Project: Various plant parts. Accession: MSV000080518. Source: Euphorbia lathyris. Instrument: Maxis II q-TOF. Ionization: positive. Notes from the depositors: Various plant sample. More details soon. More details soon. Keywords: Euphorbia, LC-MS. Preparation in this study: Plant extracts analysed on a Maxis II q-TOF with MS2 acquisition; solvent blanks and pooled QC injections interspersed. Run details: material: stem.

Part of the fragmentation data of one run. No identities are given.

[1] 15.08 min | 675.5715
major, >20%	423.399, 149.132, 205.195, 217.194, 102.090
minor, <20%	88.077, 191.178, 123.116, 424.405, 299.273, 163.145, 203.177, 293.147, 177.162

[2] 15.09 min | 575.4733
major, >20%	409.381, 203.178, 575.479, 191.178, 410.383, 163.146, 189.162, 149.132, 217.194
minor, <20%	205.194, 109.101, 123.116, 137.131, 247.239

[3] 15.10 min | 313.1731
major, >20%	267.173, 295.165, 197.138, 235.105, 254.141, 161.077, 253.149, 171.077, 227.146, 191.101, 297.187, 145.103, 194.114, 252.846

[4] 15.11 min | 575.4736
major, >20%	409.381, 203.178, 575.480, 163.146, 191.178, 410.386, 149.131, 189.162, 217.193
minor, <20%	109.101, 205.194, 135.116, 137.132, 247.240

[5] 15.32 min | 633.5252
major, >20%	409.380, 203.177, 191.179, 575.483, 163.147, 217.194, 205.193
minor, <20%	313.175, 149.135, 123.116, 410.386, 631.467, 311.161, 463.348

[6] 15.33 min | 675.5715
major, >20%	423.396, 295.167, 177.125, 205.194, 219.207, 149.132, 203.178, 311.163, 313.174, 102.089
minor, <20%	424.405, 339.303, 217.198, 177.162

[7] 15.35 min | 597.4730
major, >20%	264.120, 282.132, 338.194, 262.106
minor, <20%	265.125, 280.117, 336.177, 192.137, 283.136, 339.197, 313.178, 236.126, 263.111, 394.258

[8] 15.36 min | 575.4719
major, >20%	409.381, 203.178, 575.479, 163.147, 191.177, 410.384, 149.130, 217.193, 189.162
minor, <20%	109.100, 137.131, 205.193, 135.116, 204.182

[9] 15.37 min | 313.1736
major, >20%	313.177, 225.133, 197.131
minor, <20%	295.168, 171.076, 121.065, 285.185, 279.235, 272.151, 239.104, 181.096, 215.104, 95.085, 275.254

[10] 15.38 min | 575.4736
major, >20%	409.380, 203.177, 575.481, 163.147, 410.383, 191.178, 149.131, 189.161
minor, <20%	109.100, 217.193, 205.194, 247.239, 137.131, 219.208

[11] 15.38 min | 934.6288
major, >20%	934.638, 749.422, 693.361, 527.299, 750.425, 637.298, 805.485, 471.235, 694.365
minor, <20%	259.165, 731.410, 581.233, 806.494, 583.359

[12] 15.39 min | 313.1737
major, >20%	313.176
minor, <20%	271.167, 295.170, 185.098, 199.107, 163.110, 213.122, 131.086, 189.053, 237.119, 267.170, 238.136, 189.085, 81.072

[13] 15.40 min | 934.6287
major, >20%	934.639, 749.424, 693.362, 527.299, 750.426, 637.298, 805.486, 694.365
minor, <20%	471.236, 731.413, 806.488, 581.235, 415.173, 528.303

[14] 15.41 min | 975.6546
major, >20%	975.664
minor, <20%	205.118, 360.316, 749.423, 973.655, 293.164, 459.172, 775.424, 553.315, 719.361, 693.339, 311.169, 882.467, 206.137

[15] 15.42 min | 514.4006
major, >20%	255.120, 181.048, 199.058
minor, <20%	256.123, 367.245, 497.381, 311.178, 109.064, 88.075, 200.060, 113.133, 182.052, 199.088, 368.246

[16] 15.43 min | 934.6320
major, >20%	934.644, 749.426, 693.363, 750.428, 527.299, 637.300, 805.487
minor, <20%	694.365, 471.236, 731.414, 581.236, 806.492, 528.302, 415.174

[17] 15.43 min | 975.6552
major, >20%	975.664
minor, <20%	205.121, 814.671, 775.414, 814.651, 571.303, 749.415, 514.241, 663.298, 459.179

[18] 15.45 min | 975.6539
major, >20%	975.666
minor, <20%	775.414, 815.679, 814.675, 219.170, 815.729, 732.637, 749.447, 438.496, 774.411, 552.286, 662.300, 205.123, 751.661

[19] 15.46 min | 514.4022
major, >20%	199.058, 255.120, 181.048
minor, <20%	311.182, 256.122, 367.245, 497.382, 200.063, 182.054, 109.064, 423.307, 153.053, 312.182, 498.385

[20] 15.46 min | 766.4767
major, >20%	311.162, 293.151, 151.111, 265.157, 312.166
minor, <20%	461.265, 581.345, 395.219, 413.231, 275.141, 294.155, 283.167, 479.276, 462.267

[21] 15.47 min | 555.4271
major, >20%	313.178, 295.167, 493.398, 494.402
minor, <20%	277.148, 314.182, 497.374, 249.166, 493.441, 296.170, 237.125, 133.085, 372.099, 163.147

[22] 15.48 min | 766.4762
major, >20%	311.161, 293.151, 151.111, 265.156
minor, <20%	312.166, 461.267, 395.219, 581.347, 294.156, 413.228, 275.142, 283.167, 479.274, 227.105

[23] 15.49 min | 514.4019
major, >20%	199.059, 181.048, 255.121, 311.181
minor, <20%	367.250, 497.378, 200.062, 182.052, 256.123, 109.065, 423.310, 312.184, 498.393, 424.308

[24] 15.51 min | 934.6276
major, >20%	934.638, 749.424, 527.299, 693.361, 637.298, 805.487, 750.431, 694.364
minor, <20%	259.170, 581.234, 471.236, 675.352, 528.300, 638.305

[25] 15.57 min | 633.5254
major, >20%	409.381, 191.179, 313.176, 465.368, 163.148, 149.132, 463.353, 205.192, 203.176
minor, <20%	312.165, 410.384, 293.152, 295.166, 314.178

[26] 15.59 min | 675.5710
major, >20%	423.399, 447.358, 205.193
minor, <20%	177.166, 149.131, 345.176, 109.104, 203.178, 219.209, 424.403, 217.192, 299.272, 231.208, 102.091

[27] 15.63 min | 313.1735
major, >20%	295.168, 271.167, 173.092, 296.189, 221.108, 183.117, 185.127, 163.110, 207.118, 151.014, 146.107, 241.156, 282.104, 219.147

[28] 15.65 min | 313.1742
major, >20%	313.178, 267.178
minor, <20%	172.085, 199.115, 285.181, 253.130, 183.126, 161.092, 172.110, 207.110, 295.175, 123.081, 183.177, 136.069

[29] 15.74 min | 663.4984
major, >20%	88.076, 409.389
minor, <20%	311.155, 163.146, 191.180, 644.590, 89.076, 293.155, 203.180, 423.394, 195.180, 266.161, 312.169, 219.215

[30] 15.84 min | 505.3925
major, >20%	489.411, 217.122, 490.416, 245.115, 329.245
minor, <20%	487.374, 375.256, 471.394, 488.393, 199.107, 143.088, 491.416, 301.219, 227.109

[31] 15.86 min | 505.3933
major, >20%	489.414, 490.411
minor, <20%	487.371, 217.122, 375.252, 301.212, 376.255, 189.089, 329.244, 505.399, 245.116, 503.410, 491.418, 476.399

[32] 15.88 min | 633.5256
major, >20%	465.371, 409.380, 313.177, 191.181, 149.131, 466.373
minor, <20%	167.107, 463.347, 205.192, 121.097, 293.151, 109.098, 311.163, 631.470

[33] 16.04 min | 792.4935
major, >20%	311.163, 293.152, 151.110, 265.158
minor, <20%	312.166, 177.127, 395.220, 461.267, 581.346, 413.229, 294.154, 275.141, 283.168, 227.105

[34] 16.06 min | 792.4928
major, >20%	311.163, 293.152, 151.111, 265.158, 177.127
minor, <20%	312.165, 461.267, 395.220, 581.345, 283.169, 294.154, 413.231, 275.141, 247.145

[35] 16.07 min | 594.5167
major, >20%	409.380, 191.178, 410.383, 203.177, 149.132, 163.147
minor, <20%	217.194, 189.161, 109.100, 205.195, 135.117, 137.132, 219.209, 95.086

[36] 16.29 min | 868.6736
major, >20%	706.633, 707.637
minor, <20%	688.622, 868.686, 708.637, 689.625

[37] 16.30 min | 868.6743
major, >20%	706.632, 707.636
minor, <20%	688.623, 868.684, 708.637, 689.625, 313.178

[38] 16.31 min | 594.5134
major, >20%	409.380, 203.178, 191.176, 410.383, 217.194, 149.131, 137.132
minor, <20%	163.146, 205.193, 189.161, 109.101, 95.085, 123.116, 135.116

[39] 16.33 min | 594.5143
major, >20%	409.380, 203.178, 191.177, 410.384, 149.132, 217.193, 163.147, 189.163
minor, <20%	109.101, 95.086, 137.130, 205.191, 123.115, 135.116

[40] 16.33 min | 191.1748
major, >20%	191.178
minor, <20%	135.114, 95.089, 109.102, 121.100, 150.086, 149.113, 157.090, 124.126, 140.025, 81.072, 127.072, 123.114, 150.132

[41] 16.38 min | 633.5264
major, >20%	409.380, 191.178, 149.131, 410.384
minor, <20%	219.209, 205.194, 217.193, 189.161, 203.179, 109.100, 135.115, 121.101, 167.105, 95.086

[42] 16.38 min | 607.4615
major, >20%	421.344, 295.239, 121.101, 135.115, 163.110, 422.348, 139.110, 175.147, 163.147, 109.101, 191.176, 107.085, 149.132, 191.142

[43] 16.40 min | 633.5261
major, >20%	409.381, 191.177, 205.195, 149.131
minor, <20%	217.195, 219.209, 410.383, 163.147, 203.177, 167.105, 189.163, 109.101, 95.087, 123.116

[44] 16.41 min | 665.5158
major, >20%	88.075
minor, <20%	409.376, 149.132, 89.079, 191.177, 241.178, 90.979, 279.086, 665.519, 217.198, 410.390, 551.308, 189.162, 405.355

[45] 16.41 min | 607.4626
major, >20%	421.344, 163.111, 422.346, 135.116, 121.101, 109.102, 133.101, 175.146, 191.178, 149.133, 295.240, 107.084, 189.163, 123.115

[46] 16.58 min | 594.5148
major, >20%	409.381, 191.177, 410.384, 217.194, 149.132
minor, <20%	203.177, 95.085, 189.162, 137.132, 109.100, 205.192, 231.211, 123.115, 81.070

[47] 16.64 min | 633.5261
major, >20%	409.380, 191.178, 217.193, 205.193, 149.131, 163.146
minor, <20%	219.209, 167.106, 410.387, 241.070, 135.116, 95.085, 109.101, 189.162

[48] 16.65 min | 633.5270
major, >20%	409.381, 191.179, 205.194, 217.195, 219.207
minor, <20%	189.163, 410.387, 149.132, 109.102, 163.147, 167.105, 121.099, 203.179, 241.067

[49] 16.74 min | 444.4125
major, >20%	409.383, 427.393, 410.386, 428.397
minor, <20%	444.419, 191.179, 429.406, 109.101, 219.210, 137.132, 259.242, 163.148, 149.133, 123.116

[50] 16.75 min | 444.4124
major, >20%	409.382, 427.393, 410.385, 428.396, 429.407
minor, <20%	219.210, 137.132, 191.179, 109.101, 149.132, 123.116, 163.147, 205.195, 259.241

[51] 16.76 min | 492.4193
major, >20%	475.399, 476.401
minor, <20%	477.405, 457.393, 171.012, 223.116, 239.114, 492.423, 476.320, 475.481, 474.414, 490.414

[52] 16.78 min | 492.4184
major, >20%	475.399, 476.400
minor, <20%	477.400, 457.388, 223.119, 171.013, 474.416, 239.109

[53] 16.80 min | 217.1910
major, >20%	217.193, 147.113
minor, <20%	161.132, 175.149, 95.086, 119.084, 123.115, 105.069, 133.099, 189.161, 107.102, 121.091, 93.073, 148.123

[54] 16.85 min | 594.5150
major, >20%	409.381, 191.178, 217.193, 205.194, 149.132, 410.384, 189.163, 109.100
minor, <20%	203.178, 95.085, 123.116, 163.147, 137.132, 192.181

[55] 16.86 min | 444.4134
major, >20%	409.382, 427.392, 191.178, 219.209, 410.384, 163.147, 203.178, 428.395, 149.132
minor, <20%	217.193, 205.193, 189.162, 109.101, 207.172

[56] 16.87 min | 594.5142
major, >20%	409.381, 191.178, 217.194, 149.131, 205.194, 410.385
minor, <20%	109.100, 189.163, 203.177, 135.116, 95.086, 219.209, 192.182, 163.147

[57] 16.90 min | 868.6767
major, >20%	688.622, 850.673, 851.677, 262.250, 689.625, 670.609, 409.367, 868.682, 706.635
minor, <20%	690.641, 671.615, 852.677, 707.629, 245.221

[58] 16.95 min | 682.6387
major, >20%	409.380, 410.383
minor, <20%	109.100, 137.132, 191.178, 205.194, 149.131, 177.162, 259.238, 121.100, 217.192, 95.085, 411.389, 123.115

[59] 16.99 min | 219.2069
major, >20%	219.207, 149.132, 107.085, 163.147, 121.100, 109.100, 95.084
minor, <20%	164.149, 123.116, 135.116, 137.135, 93.069, 150.134, 81.072

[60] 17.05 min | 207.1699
major, >20%	207.172, 189.162, 135.115
minor, <20%	133.099, 190.165, 147.114, 119.085, 163.146, 107.086, 136.120, 137.093, 95.085, 105.071, 151.109

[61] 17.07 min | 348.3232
major, >20%	313.271, 239.234
minor, <20%	331.288, 314.273, 257.242, 107.085, 240.238, 95.094, 81.070, 248.142, 315.264, 265.263, 329.188, 290.148

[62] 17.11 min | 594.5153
major, >20%	409.380, 191.178, 217.193, 205.193, 149.131, 410.383
minor, <20%	109.100, 203.177, 189.162, 135.116, 95.086, 192.181, 123.115, 163.146

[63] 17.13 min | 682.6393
major, >20%	409.380, 410.383
minor, <20%	191.177, 137.132, 205.192, 109.101, 95.085, 177.162, 149.131, 259.240, 203.177, 121.102, 217.193, 163.146

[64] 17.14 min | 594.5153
major, >20%	409.381, 191.178, 205.193, 217.193, 149.131, 410.384, 109.100
minor, <20%	203.178, 189.162, 135.115, 95.085, 192.181, 123.115, 219.208

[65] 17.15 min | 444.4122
major, >20%	409.380, 191.178, 205.193, 410.382, 427.390, 149.131, 217.194, 203.178
minor, <20%	219.209, 109.100, 163.147, 135.116, 428.394, 425.377

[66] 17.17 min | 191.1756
major, >20%	191.178, 109.101
minor, <20%	121.101, 107.085, 135.115, 95.085, 149.130, 93.068, 136.116, 97.099, 110.105, 122.106, 81.069, 94.078

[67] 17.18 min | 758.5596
major, >20%	184.072, 758.568
minor, <20%	185.074

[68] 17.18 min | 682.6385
major, >20%	409.381, 410.384
minor, <20%	191.179, 137.132, 95.086, 205.193, 109.100, 217.191, 271.241, 411.390, 259.241, 149.131, 123.118, 203.177

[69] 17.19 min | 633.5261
major, >20%	409.381, 191.177, 205.195, 149.131, 203.178
minor, <20%	410.383, 217.195, 95.086, 135.114, 123.114, 109.100, 601.481, 219.210, 137.131

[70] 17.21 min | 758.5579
major, >20%	184.073, 758.568
minor, <20%	185.075

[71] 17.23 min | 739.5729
major, >20%	308.148, 269.101, 326.158, 438.283
minor, <20%	309.151, 550.408, 251.090, 439.288, 551.413, 311.110, 306.130, 381.225, 327.163, 553.372

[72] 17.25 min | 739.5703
major, >20%	308.148, 251.090, 269.101, 438.284, 326.159
minor, <20%	311.112, 550.408, 309.150, 381.226, 553.373, 306.131, 439.289, 290.138, 551.410

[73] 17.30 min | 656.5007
major, >20%	225.075, 467.336
minor, <20%	226.078, 468.339, 337.201, 355.210, 197.081, 179.069, 207.065, 151.076, 243.085

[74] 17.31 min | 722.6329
major, >20%	177.163, 407.366, 425.378, 135.117, 191.178, 409.381, 231.210, 149.133, 121.101
minor, <20%	175.147, 229.195, 123.117, 163.148, 203.178

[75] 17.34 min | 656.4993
major, >20%	225.076, 467.336
minor, <20%	226.079, 468.339, 337.201, 197.081, 355.210, 207.064, 179.068, 151.075, 243.084

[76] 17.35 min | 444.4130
major, >20%	191.179, 409.383, 427.394, 410.386, 203.179, 163.147, 149.132, 219.210, 205.194, 428.396
minor, <20%	217.194, 109.101, 189.163, 192.183

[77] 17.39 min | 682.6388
major, >20%	409.382, 410.386
minor, <20%	191.179, 137.132, 259.241, 109.100, 205.196, 149.131, 217.194, 231.207, 163.151, 411.393, 123.118, 177.162

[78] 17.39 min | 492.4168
major, >20%	475.399, 476.401
minor, <20%	477.400, 458.390, 457.387, 223.118, 475.298, 474.408, 171.014, 239.124

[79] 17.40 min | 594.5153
major, >20%	409.383, 191.179, 217.194, 205.194, 149.132, 410.385
minor, <20%	189.163, 109.101, 203.179, 219.209, 95.086, 123.116, 163.147, 135.116

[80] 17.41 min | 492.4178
major, >20%	475.399, 476.402
minor, <20%	477.399, 457.388, 475.297, 171.014, 137.006, 458.387, 474.413

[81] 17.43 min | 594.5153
major, >20%	409.382, 191.179, 205.195, 149.132, 217.195, 410.387, 189.163
minor, <20%	109.101, 219.209, 203.179, 95.086, 123.117, 135.116, 163.148

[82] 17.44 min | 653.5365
major, >20%	264.122, 282.132, 225.075, 280.117, 262.106, 243.085
minor, <20%	355.211, 394.258, 265.125, 283.136, 467.335, 281.121, 192.138, 392.240

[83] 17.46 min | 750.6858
major, >20%	732.687, 280.262, 733.690, 262.255, 298.275, 409.380
minor, <20%	494.455, 263.236, 191.180, 714.675, 734.697, 316.286, 245.225, 281.265

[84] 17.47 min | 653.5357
major, >20%	264.122, 282.133, 225.075, 280.118, 262.106, 243.085
minor, <20%	355.210, 265.125, 394.257, 467.337, 283.136, 281.120, 392.242, 192.138

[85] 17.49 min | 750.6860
major, >20%	732.688, 280.263, 733.688, 262.253, 298.274, 409.382
minor, <20%	494.456, 714.681, 263.238, 245.226, 281.266, 191.179, 95.086, 734.687

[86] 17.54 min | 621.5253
major, >20%	423.396, 409.386, 163.150, 203.180, 149.131, 191.179, 219.210, 109.101, 189.160, 424.404, 123.114, 81.076, 177.130, 271.247

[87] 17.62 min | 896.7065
major, >20%	734.667, 735.671
minor, <20%	896.719, 716.657, 736.671, 717.658, 734.773

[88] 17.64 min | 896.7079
major, >20%	734.666, 735.670
minor, <20%	896.719, 716.658, 736.672, 717.664

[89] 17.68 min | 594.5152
major, >20%	409.382, 191.178, 205.194, 149.132, 410.386, 217.194
minor, <20%	203.179, 189.162, 109.101, 219.209, 123.116, 135.116, 163.148, 192.182

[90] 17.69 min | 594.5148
major, >20%	409.382, 191.179, 217.194, 205.194, 410.386, 149.132
minor, <20%	203.179, 189.162, 109.101, 135.116, 95.085, 163.147, 219.209, 123.117

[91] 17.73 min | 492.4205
major, >20%	475.399, 476.400
minor, <20%	149.059, 167.070, 477.399, 419.349, 457.390, 107.048, 223.118, 171.013, 239.114, 420.356, 474.418, 478.397
